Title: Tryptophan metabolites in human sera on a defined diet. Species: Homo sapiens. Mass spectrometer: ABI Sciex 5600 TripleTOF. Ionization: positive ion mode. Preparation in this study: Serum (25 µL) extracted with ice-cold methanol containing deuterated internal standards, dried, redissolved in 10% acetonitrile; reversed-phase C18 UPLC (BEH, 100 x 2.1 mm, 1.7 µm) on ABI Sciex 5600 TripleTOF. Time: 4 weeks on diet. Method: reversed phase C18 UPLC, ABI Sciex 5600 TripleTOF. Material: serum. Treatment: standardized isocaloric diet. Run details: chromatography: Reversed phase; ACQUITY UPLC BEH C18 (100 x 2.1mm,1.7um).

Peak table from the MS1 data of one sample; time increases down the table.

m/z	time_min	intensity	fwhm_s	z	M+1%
437.266	12.38	3.4e2	23	-	-
365.234	12.38	2.2e2	85	-	-
383.251	12.38	2.0e2	32	-	-
393.266	12.38	1.8e2	28	-	-
353.235	12.42	3.3e2	11	-	-
215.149	12.42	2.4e2	28	-	-
179.124	12.42	1.5e2	41	-	-
237.173	12.46	7.1e2	16	-	-
171.118	12.46	6.8e2	14	-	-
337.239	12.46	6.6e2	14	-	-
401.299	12.46	4.9e2	11	-	-
313.236	12.46	3.9e2	9	-	-
393.344	12.46	2.6e2	25	-	-
242.311	12.46	2.1e2	25	-	-
277.247	12.46	2.0e2	41	-	-
213.132	12.46	1.5e2	55	-	-
199.189	12.46	1.2e2	21	-	-
235.158	12.46	1.0e2	60	-	-
102.099	12.46	7.9e1	21	-	-
61.011	12.50	6.9e1	21	-	-
492.378	12.54	5.5e2	16	-	-
225.210	12.54	4.5e2	7	-	-
123.127	12.54	3.4e2	7	-	-
305.194	12.54	3.2e2	53	-	-
384.369	12.54	3.0e2	32	-	-
226.207	12.54	2.7e2	18	-	-
395.251	12.54	2.3e2	57	-	-
372.230	12.54	2.2e2	30	-	-
189.183	12.54	2.0e2	11	-	-
373.232	12.54	1.9e2	21	-	-
351.218	12.54	1.7e2	25	-	-
151.126	12.54	1.6e2	25	-	-
169.139	12.54	1.5e2	9	-	-
147.130	12.54	1.4e2	34	-	-
290.241	12.54	9.2e1	30	-	-
267.151	12.54	9.0e1	25	-	-
84.050	12.54	8.9e1	18	-	-
268.220	12.54	8.0e1	14	-	-
276.224	12.57	7.2e2	16	-	-
267.225	12.57	5.1e2	14	-	-
483.354	12.57	4.0e2	14	-	-
349.234	12.57	3.6e2	44	-	-
153.142	12.57	3.1e2	9	-	-
491.283	12.57	2.9e2	21	-	-
236.227	12.57	2.7e2	18	-	-
314.303	12.57	2.1e2	23	-	-
388.270	12.57	1.5e2	11	-	-
372.363	12.57	1.4e2	28	-	-
309.203	12.57	1.3e2	30	-	-
351.343	12.57	1.2e2	28	-	-
381.269	12.61	4.1e2	7	-	-
352.287	12.61	4.1e2	23	-	-
223.193	12.61	3.9e2	14	-	-
193.142	12.61	3.2e2	21	-	-
237.210	12.61	2.7e2	18	-	-
52.021	12.61	1.9e2	14	-	-
55.045	12.61	1.7e2	11	-	-
276.263	12.61	1.7e2	23	-	-
373.266	12.61	1.2e2	18	-	-
361.315	12.61	1.1e2	37	-	-
267.191	12.61	1.0e2	11	-	-
270.309	12.61	9.5e1	32	-	-
277.210	12.65	7.1e2	12	-	-
209.176	12.65	1.9e2	18	-	-
288.184	12.65	1.7e2	16	-	-
251.028	12.69	6.5e2	7	-	-
448.317	12.69	4.6e2	16	-	-
253.026	12.69	4.3e2	7	-	-
364.326	12.69	3.3e2	16	-	-
279.225	12.69	3.0e2	16	-	-
333.206	12.69	2.2e2	25	-	-
345.247	12.69	1.4e2	23	-	-
421.266	12.69	1.0e2	18	-	-
328.286	12.73	4.7e2	11	-	-
324.328	12.73	3.3e2	16	-	-
365.321	12.73	1.4e2	16	-	-
207.160	12.73	8.8e1	12	-	-
273.198	12.77	2.5e2	101	-	-
239.190	12.77	1.8e2	23	-	-
447.325	12.77	1.7e2	16	-	-
308.161	12.80	6.9e2	9	-	-
287.180	12.80	4.7e2	18	-	-
309.165	12.80	2.9e2	16	-	-
167.123	12.80	1.0e2	25	-	-
114.101	12.84	2.9e2	48	-	-
261.160	12.84	1.7e2	16	-	-
439.380	12.88	6.6e2	7	-	-
409.268	12.88	4.3e2	7	-	-
252.261	12.88	3.7e2	14	-	-
374.273	12.88	3.2e2	14	-	-
451.285	12.88	3.1e2	14	-	-
279.264	12.88	2.5e2	28	-	-
293.264	12.88	2.0e2	25	-	-
446.326	12.88	1.7e2	11	-	-
299.174	12.88	1.3e2	21	-	-
366.269	12.92	5.9e2	25	-	-
495.318	12.92	4.7e2	14	-	-
343.829	12.92	3.1e2	46	-	-
489.378	12.92	2.7e2	21	-	-
197.174	12.92	2.3e2	25	-	-
404.836	12.92	2.0e2	120	-	-
428.310	12.92	1.9e2	23	-	-
212.187	12.92	1.8e2	30	-	-
123.109	12.92	1.2e2	25	-	-
350.271	13.00	6.4e2	12	-	-
344.285	13.00	3.9e2	21	-	-
393.267	13.00	2.1e2	28	-	-
421.816	13.00	1.8e2	23	-	-
234.116	13.00	1.6e2	51	-	-
183.155	13.00	1.4e2	23	-	-
263.267	13.00	1.2e2	14	-	-
295.224	13.03	7.2e2	11	-	-
425.266	13.03	5.7e2	23	-	-
239.225	13.03	4.3e2	9	-	-
177.145	13.03	3.9e2	16	-	-
221.214	13.03	3.0e2	12	-	-
378.370	13.03	2.7e2	55	-	-
458.857	13.03	2.3e2	18	-	-
135.129	13.03	2.0e2	30	-	-
263.191	13.03	1.5e2	80	-	-
379.254	13.03	1.5e2	23	-	-
203.200	13.03	1.4e2	25	-	-
257.152	13.07	3.4e2	14	-	-
317.210	13.07	2.1e2	28	-	-
337.237	13.07	2.0e2	9	-	-
191.199	13.07	1.6e2	14	-	-
251.155	13.07	1.3e2	41	-	-
485.372	13.11	5.2e2	18	-	-
291.190	13.11	4.8e2	14	-	-
319.227	13.11	3.4e2	9	-	-
345.244	13.11	2.0e2	28	-	-
307.259	13.11	1.9e2	14	-	-
225.208	13.11	1.5e2	30	-	-
239.262	13.11	9.9e1	34	-	-
254.276	13.15	7.2e2	28	-	-
491.363	13.15	6.4e2	28	-	-
153.142	13.15	4.2e2	28	-	-
469.848	13.15	3.6e2	9	-	-
227.226	13.15	2.7e2	16	-	-
313.177	13.15	2.5e2	11	-	-
269.204	13.15	2.5e2	57	-	-
362.313	13.15	2.2e2	23	-	-
436.395	13.15	1.9e2	60	-	-
423.823	13.15	1.7e2	28	-	-
395.293	13.15	1.5e2	14	-	-
343.327	13.19	7.2e2	44	-	-
458.346	13.19	7.2e2	9	-	-
285.237	13.19	6.6e2	9	-	-
444.851	13.19	6.1e2	9	-	-
421.270	13.19	5.5e2	11	-	-
291.229	13.19	5.3e2	14	-	-
403.800	13.19	4.7e2	7	-	-
392.304	13.19	4.7e2	9	-	-
425.817	13.19	4.6e2	9	-	-
422.834	13.19	4.5e2	11	-	-
367.341	13.19	4.2e2	11	-	-
466.869	13.19	4.0e2	9	-	-
381.784	13.19	3.8e2	9	-	-
351.257	13.19	3.7e2	32	-	-
305.194	13.19	3.6e2	23	-	-
350.336	13.19	3.6e2	44	2	35
349.227	13.19	3.4e2	32	-	-
301.176	13.19	3.2e2	14	-	-
265.207	13.19	3.2e2	23	-	-
400.319	13.19	3.2e2	41	-	-
436.336	13.19	3.1e2	14	2	55
371.863	13.19	2.9e2	48	-	-
111.126	13.19	2.9e2	16	-	-
488.880	13.19	2.8e2	23	-	-
403.828	13.19	2.8e2	55	-	-
251.228	13.19	2.5e2	51	-	-
323.259	13.19	2.4e2	51	-	-
348.271	13.19	2.3e2	11	-	-
237.211	13.19	2.2e2	32	-	-
384.873	13.19	2.1e2	51	-	-
341.210	13.19	1.9e2	18	-	-
445.422	13.19	1.5e2	21	-	-
368.228	13.19	1.5e2	18	-	-
149.147	13.19	1.4e2	30	-	-
356.838	13.19	1.3e2	32	-	-
199.116	13.19	1.1e2	83	-	-
311.183	13.19	1.1e2	30	-	-
279.281	13.23	7.0e2	21	-	-
219.198	13.23	6.1e2	9	-	-
397.381	13.23	4.2e2	39	-	-
309.241	13.23	3.2e2	32	-	-
270.274	13.23	3.1e2	16	-	-
253.170	13.23	3.1e2	7	-	-
237.173	13.23	2.8e2	18	-	-
363.224	13.23	2.7e2	30	-	-
282.276	13.23	2.6e2	14	-	-
414.822	13.23	2.4e2	30	-	-
199.189	13.23	2.4e2	32	-	-
271.219	13.23	1.9e2	14	-	-
90.514	13.23	1.4e2	18	-	-
378.873	13.23	1.4e2	25	-	-
413.827	13.23	1.3e2	37	-	-
123.092	13.23	1.0e2	23	-	-
213.171	13.26	5.7e2	11	-	-
319.277	13.26	4.6e2	28	-	-
310.272	13.26	2.5e2	21	-	-
321.242	13.26	2.1e2	34	-	-
323.187	13.26	1.5e2	28	-	-
481.370	13.30	4.7e2	28	-	-
355.304	13.30	3.8e2	16	-	-
149.074	13.30	3.4e2	16	-	-
356.336	13.30	3.3e2	44	-	-
373.317	13.30	2.9e2	16	-	-
424.301	13.30	2.8e2	23	-	-
163.163	13.30	2.3e2	14	-	-
299.329	13.30	1.5e2	28	-	-
439.357	13.30	1.3e2	9	-	-
243.236	13.34	7.0e2	9	-	-
125.106	13.34	4.9e2	18	-	-
255.224	13.34	4.0e2	21	-	-
361.316	13.34	3.7e2	48	-	-
334.248	13.34	3.3e2	23	-	-
307.223	13.34	3.2e2	57	-	-
153.105	13.34	2.9e2	14	-	-
452.294	13.34	2.5e2	9	-	-
398.809	13.34	2.3e2	23	-	-
385.326	13.34	2.3e2	30	-	-
411.386	13.34	2.2e2	14	-	-
175.166	13.34	2.0e2	21	-	-
315.212	13.34	1.4e2	21	-	-
53.016	13.38	4.8e2	67	-	-
417.300	13.38	4.1e2	16	-	-
385.378	13.38	2.0e2	18	-	-
391.382	13.38	1.7e2	23	-	-
179.124	13.38	1.1e2	18	-	-
172.150	13.42	7.4e2	11	-	-
124.098	13.42	7.1e2	9	-	-
368.234	13.42	5.6e2	11	-	-
325.237	13.42	5.3e2	28	-	-
197.174	13.42	5.3e2	9	-	-
391.377	13.42	5.3e2	14	-	-
184.092	13.42	5.2e2	46	-	-
358.347	13.42	5.2e2	32	-	-
261.175	13.42	5.0e2	14	-	-
161.148	13.42	5.0e2	11	-	-
214.203	13.42	5.0e2	11	-	-
108.090	13.42	4.8e2	23	-	-
253.243	13.42	4.7e2	9	-	-
281.279	13.42	4.6e2	28	-	-
487.881	13.42	4.3e2	9	-	-
145.135	13.42	4.2e2	14	-	-
319.230	13.42	4.1e2	16	-	-
372.364	13.42	3.9e2	14	-	-
130.061	13.42	3.8e2	16	-	-
479.359	13.42	3.6e2	14	-	-
337.207	13.42	3.5e2	30	-	-
365.273	13.42	3.5e2	14	-	-
393.344	13.42	3.3e2	39	-	-
431.438	13.42	3.2e2	14	-	-
297.279	13.42	3.2e2	23	-	-
150.142	13.42	3.2e2	12	-	-
420.809	13.42	2.8e2	14	-	-
462.885	13.42	2.8e2	11	-	-
91.061	13.42	2.6e2	48	-	-
305.243	13.42	2.6e2	25	-	-
142.136	13.42	2.4e2	11	-	-
395.378	13.42	2.4e2	23	-	-
109.110	13.42	2.3e2	28	-	-
209.175	13.42	2.1e2	25	-	-
200.186	13.42	2.1e2	14	-	-
298.307	13.42	2.1e2	11	-	-
393.303	13.42	1.5e2	28	-	-
241.204	13.46	3.2e2	34	-	-
476.679	13.46	2.6e2	9	-	-
471.392	13.46	2.4e2	16	-	-
170.135	13.46	1.7e2	16	-	-
334.273	13.49	7.2e2	18	-	-
414.283	13.49	4.7e2	11	-	-
377.299	13.49	4.6e2	9	-	-
429.384	13.49	4.4e2	11	-	-
462.336	13.49	3.1e2	11	-	-
331.300	13.49	2.9e2	16	-	-
445.420	13.49	2.5e2	39	-	-
313.178	13.49	2.3e2	37	-	-
462.002	13.49	2.1e2	16	-	-
347.263	13.49	1.8e2	23	-	-
446.425	13.49	1.6e2	16	-	-
489.409	13.49	1.3e2	14	-	-
295.185	13.49	1.2e2	18	-	-
366.275	13.53	6.8e2	14	2	37
415.327	13.53	6.0e2	9	-	-
373.317	13.53	5.0e2	9	-	-
383.353	13.53	5.0e2	16	-	-
251.192	13.53	4.5e2	18	-	-
211.133	13.53	3.9e2	9	-	-
327.253	13.53	3.7e2	14	-	-
337.271	13.53	3.2e2	16	-	-
366.344	13.53	2.2e2	37	-	-
307.298	13.57	6.0e2	18	-	-
293.244	13.57	4.1e2	23	-	-
409.307	13.57	2.2e2	34	-	-
149.146	13.57	2.1e2	14	-	-
355.281	13.57	1.9e2	23	-	-
406.386	13.57	1.4e2	39	-	-
435.323	13.57	1.3e2	28	-	-
255.260	13.57	1.2e2	14	-	-
355.325	13.57	1.0e2	11	-	-
469.380	13.61	1.0e2	25	-	-
269.241	13.65	6.5e2	14	-	-
491.908	13.65	5.2e2	11	2	70
441.350	13.65	4.5e2	30	-	-
479.699	13.65	4.0e2	9	-	-
449.345	13.65	2.7e2	18	-	-
463.362	13.65	2.1e2	25	-	-
223.192	13.65	1.7e2	67	-	-
491.355	13.65	1.6e2	9	-	-
390.342	13.65	1.4e2	23	-	-
311.259	13.65	1.3e2	16	-	-
324.329	13.65	1.2e2	28	-	-
469.892	13.69	4.1e2	14	-	-
299.296	13.69	1.6e2	18	-	-
207.195	13.69	1.5e2	32	-	-
319.230	13.69	1.4e2	21	-	-
295.295	13.72	7.0e2	16	-	-
447.877	13.72	6.0e2	9	-	-
408.355	13.72	5.2e2	12	-	-
466.675	13.72	4.5e2	9	3	86
299.254	13.72	3.7e2	14	-	-
465.022	13.72	3.2e2	14	-	-
475.346	13.72	3.1e2	28	-	-
489.370	13.72	2.6e2	12	-	-
247.220	13.72	2.2e2	30	-	-
447.437	13.72	1.7e2	18	-	-
281.210	13.72	1.6e2	28	-	-
427.338	13.72	1.3e2	11	-	-
406.323	13.76	6.8e2	21	1	21
417.817	13.76	6.8e2	16	-	-
414.837	13.76	6.7e2	16	-	-
55.044	13.76	5.3e2	14	-	-
52.020	13.76	4.8e2	18	-	-
282.302	13.76	4.2e2	9	-	-
226.204	13.76	2.8e2	23	-	-
417.847	13.76	2.0e2	9	-	-
193.178	13.76	1.5e2	21	-	-
126.972	13.76	1.2e2	28	-	-
51.013	13.76	9.8e1	28	-	-
411.390	13.80	3.7e2	11	-	-
447.401	13.80	3.5e2	23	-	-
382.486	13.80	3.4e2	23	-	-
284.291	13.80	1.6e2	18	-	-
359.357	13.80	1.4e2	23	-	-
324.252	13.88	7.3e2	16	-	-
459.412	13.88	6.1e2	7	-	-
437.426	13.88	5.8e2	7	-	-
255.260	13.88	5.8e2	11	-	-
393.339	13.88	4.8e2	25	-	-
403.834	13.88	4.0e2	14	-	-
384.307	13.88	3.6e2	9	-	-
477.377	13.88	2.8e2	7	-	-
194.135	13.88	2.8e2	18	-	-
325.252	13.88	2.7e2	18	-	-
499.718	13.88	2.5e2	14	-	-
491.721	13.88	2.5e2	9	-	-
460.344	13.88	2.4e2	18	-	-
368.225	13.88	2.2e2	48	-	-
219.234	13.88	1.9e2	11	-	-
365.301	13.88	1.8e2	25	-	-
345.318	13.88	1.2e2	14	-	-
131.118	13.88	9.3e1	21	-	-
499.051	13.92	4.7e2	9	-	-
381.270	13.92	4.2e2	14	-	-
462.362	13.92	2.7e2	16	-	-
189.168	13.92	2.4e2	23	-	-
305.269	13.92	2.0e2	28	-	-
421.813	13.92	1.8e2	28	-	-
466.346	13.92	1.5e2	25	-	-
413.825	13.92	1.4e2	25	-	-
347.262	13.92	1.4e2	14	-	-
361.283	13.92	9.1e1	21	-	-
282.310	13.95	7.1e2	11	-	-
498.917	13.95	7.0e2	11	-	-
335.261	13.95	5.6e2	25	-	-
457.005	13.95	5.5e2	11	-	-
455.018	13.95	4.3e2	11	-	-
379.253	13.95	4.3e2	9	-	-
313.312	13.95	3.8e2	9	-	-
322.308	13.95	3.0e2	21	-	-
453.364	13.95	2.8e2	11	-	-
469.395	13.95	2.7e2	12	-	-
470.363	13.95	2.4e2	14	-	-
334.251	13.95	2.1e2	16	-	-
468.041	13.95	1.5e2	9	-	-
349.299	13.95	1.3e2	11	-	-
455.685	13.95	1.2e2	11	-	-
220.203	13.95	1.1e2	37	-	-
151.125	13.95	9.3e1	23	-	-
209.175	13.95	9.2e1	18	-	-
241.278	13.95	8.7e1	18	-	-
441.992	13.99	5.6e2	9	3	65
476.901	13.99	5.1e2	14	2	74
353.219	13.99	4.6e2	7	-	-
371.233	13.99	3.4e2	9	-	-
351.275	13.99	3.3e2	16	-	-
440.674	13.99	2.1e2	9	-	-
385.336	13.99	2.1e2	14	-	-
